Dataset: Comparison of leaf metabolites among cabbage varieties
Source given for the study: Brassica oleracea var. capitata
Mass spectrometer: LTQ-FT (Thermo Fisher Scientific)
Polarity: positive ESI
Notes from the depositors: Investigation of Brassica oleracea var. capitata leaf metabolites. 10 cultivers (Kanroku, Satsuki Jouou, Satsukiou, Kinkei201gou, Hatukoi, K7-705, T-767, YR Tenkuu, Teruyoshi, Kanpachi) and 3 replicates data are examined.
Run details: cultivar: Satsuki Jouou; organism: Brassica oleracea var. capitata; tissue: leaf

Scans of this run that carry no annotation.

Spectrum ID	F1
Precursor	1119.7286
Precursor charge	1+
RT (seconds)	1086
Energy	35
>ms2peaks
- (689.097 28)
- (1005.374 41)
- (1070.340 61)
- (1091.609 100)

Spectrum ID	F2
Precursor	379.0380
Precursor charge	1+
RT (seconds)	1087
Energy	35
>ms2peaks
- (310.043 40)
- (310.970 100)

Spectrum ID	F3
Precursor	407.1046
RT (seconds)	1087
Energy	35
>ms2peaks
- (175.107 5)
- (179.097 6)
- (221.016 33)
- (244.175 8)
- (261.046 22)
- (277.968 100)
- (332.133 15)

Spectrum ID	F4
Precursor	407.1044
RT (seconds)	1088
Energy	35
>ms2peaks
- (175.083 5)
- (179.106 7)
- (221.060 32)
- (244.155 7)
- (261.083 26)
- (278.020 100)
- (332.142 15)

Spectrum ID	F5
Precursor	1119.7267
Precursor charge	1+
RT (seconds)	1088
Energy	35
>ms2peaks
- (954.160 47)
- (1039.172 50)
- (1051.274 100)
- (1102.608 7)

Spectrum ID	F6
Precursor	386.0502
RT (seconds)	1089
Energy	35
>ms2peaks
- (208.985 10)
- (239.986 9)
- (256.963 100)
- (310.989 11)

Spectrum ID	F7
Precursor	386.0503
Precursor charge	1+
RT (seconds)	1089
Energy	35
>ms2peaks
- (209.015 9)
- (239.943 9)
- (256.989 100)
- (311.061 10)

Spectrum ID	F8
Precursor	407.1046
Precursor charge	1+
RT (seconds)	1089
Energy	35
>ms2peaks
- (175.171 7)
- (179.107 8)
- (202.890 5)
- (221.017 32)
- (244.045 6)
- (261.077 21)
- (277.968 100)
- (332.174 14)

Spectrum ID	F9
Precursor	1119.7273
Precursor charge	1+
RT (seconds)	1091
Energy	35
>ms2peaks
- (519.770 100)
- (621.142 50)
- (628.279 11)
- (821.333 26)
- (900.054 82)
- (947.417 52)
- (1006.976 18)
- (1091.955 51)

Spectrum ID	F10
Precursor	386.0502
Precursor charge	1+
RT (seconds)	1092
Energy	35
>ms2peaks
- (209.072 9)
- (240.035 8)
- (256.967 100)
- (311.000 10)

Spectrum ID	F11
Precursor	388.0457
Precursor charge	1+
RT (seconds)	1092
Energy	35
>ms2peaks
- (210.988 5)
- (241.987 8)
- (257.016 5)
- (258.967 100)
- (313.001 11)

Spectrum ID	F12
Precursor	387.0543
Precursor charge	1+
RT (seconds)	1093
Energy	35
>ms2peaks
- (208.915 8)
- (210.028 8)
- (240.021 7)
- (241.037 7)
- (256.987 64)
- (257.963 100)
- (311.186 4)
- (312.104 17)

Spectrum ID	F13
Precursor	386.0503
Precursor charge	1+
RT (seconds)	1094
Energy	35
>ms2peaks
- (208.974 10)
- (239.925 8)
- (257.067 100)
- (310.961 12)

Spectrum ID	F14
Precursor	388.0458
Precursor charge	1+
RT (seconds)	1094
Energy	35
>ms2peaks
- (211.064 7)
- (242.094 9)
- (257.006 6)
- (259.030 100)
- (312.995 12)

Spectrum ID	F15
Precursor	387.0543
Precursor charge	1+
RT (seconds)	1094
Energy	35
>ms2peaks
- (208.980 7)
- (210.025 7)
- (239.987 6)
- (241.072 8)
- (257.059 63)
- (258.117 100)
- (312.116 12)

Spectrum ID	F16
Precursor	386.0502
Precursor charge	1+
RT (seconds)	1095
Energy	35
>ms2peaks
- (209.094 8)
- (240.039 9)
- (257.073 100)
- (310.970 10)

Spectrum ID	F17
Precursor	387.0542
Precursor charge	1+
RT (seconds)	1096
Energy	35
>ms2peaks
- (208.995 8)
- (210.077 8)
- (239.996 6)
- (240.999 8)
- (256.962 62)
- (257.971 100)
- (312.083 14)

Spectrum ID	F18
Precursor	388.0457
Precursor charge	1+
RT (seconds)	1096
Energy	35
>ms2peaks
- (211.086 6)
- (241.947 8)
- (257.031 6)
- (258.963 100)
- (313.122 8)

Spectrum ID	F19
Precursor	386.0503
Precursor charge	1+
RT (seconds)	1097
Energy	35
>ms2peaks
- (209.092 8)
- (239.997 7)
- (257.018 100)
- (310.950 12)

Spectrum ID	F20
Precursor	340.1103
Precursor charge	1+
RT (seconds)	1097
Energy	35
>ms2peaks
- (147.080 84)
- (148.089 100)

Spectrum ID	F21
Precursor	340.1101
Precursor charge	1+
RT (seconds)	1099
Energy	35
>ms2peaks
- (147.069 79)
- (148.047 100)

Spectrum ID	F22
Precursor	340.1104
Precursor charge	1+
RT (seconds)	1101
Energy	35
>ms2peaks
- (147.082 81)
- (148.079 100)

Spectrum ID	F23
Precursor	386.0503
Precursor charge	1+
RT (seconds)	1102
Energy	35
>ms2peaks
- (209.035 8)
- (239.933 8)
- (256.935 100)
- (311.077 12)

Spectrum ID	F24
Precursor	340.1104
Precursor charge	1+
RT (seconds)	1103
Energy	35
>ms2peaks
- (118.987 5)
- (147.088 74)
- (148.134 100)
- (322.307 4)

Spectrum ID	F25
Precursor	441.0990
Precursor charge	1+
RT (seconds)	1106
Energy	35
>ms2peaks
- (182.000 8)
- (193.194 12)
- (229.256 5)
- (294.359 6)
- (308.981 6)
- (326.189 42)
- (344.024 100)
- (379.042 5)
- (423.061 25)
- (424.300 6)

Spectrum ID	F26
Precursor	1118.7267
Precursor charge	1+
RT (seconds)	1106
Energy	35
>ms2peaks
- (969.308 100)

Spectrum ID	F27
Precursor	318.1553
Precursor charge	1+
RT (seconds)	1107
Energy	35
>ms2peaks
- (144.102 31)
- (157.179 26)
- (158.200 54)
- (175.120 100)
- (201.153 5)
- (258.145 31)
- (300.151 96)
- (301.208 82)

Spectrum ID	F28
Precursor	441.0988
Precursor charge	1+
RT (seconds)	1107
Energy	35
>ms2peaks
- (193.178 4)
- (326.180 24)
- (343.824 100)
- (378.057 5)
- (394.980 5)
- (407.025 6)
- (423.403 17)

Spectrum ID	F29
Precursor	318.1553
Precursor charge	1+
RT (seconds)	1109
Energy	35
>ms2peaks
- (144.083 32)
- (157.160 19)
- (175.128 99)
- (201.035 6)
- (240.177 6)
- (258.161 26)
- (300.199 100)
- (301.212 67)

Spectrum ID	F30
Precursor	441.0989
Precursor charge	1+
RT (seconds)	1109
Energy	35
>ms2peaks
- (182.103 11)
- (229.049 7)
- (325.041 6)
- (326.188 45)
- (344.051 100)
- (405.019 8)
- (407.084 13)
- (412.344 7)
- (423.203 39)
- (425.041 8)
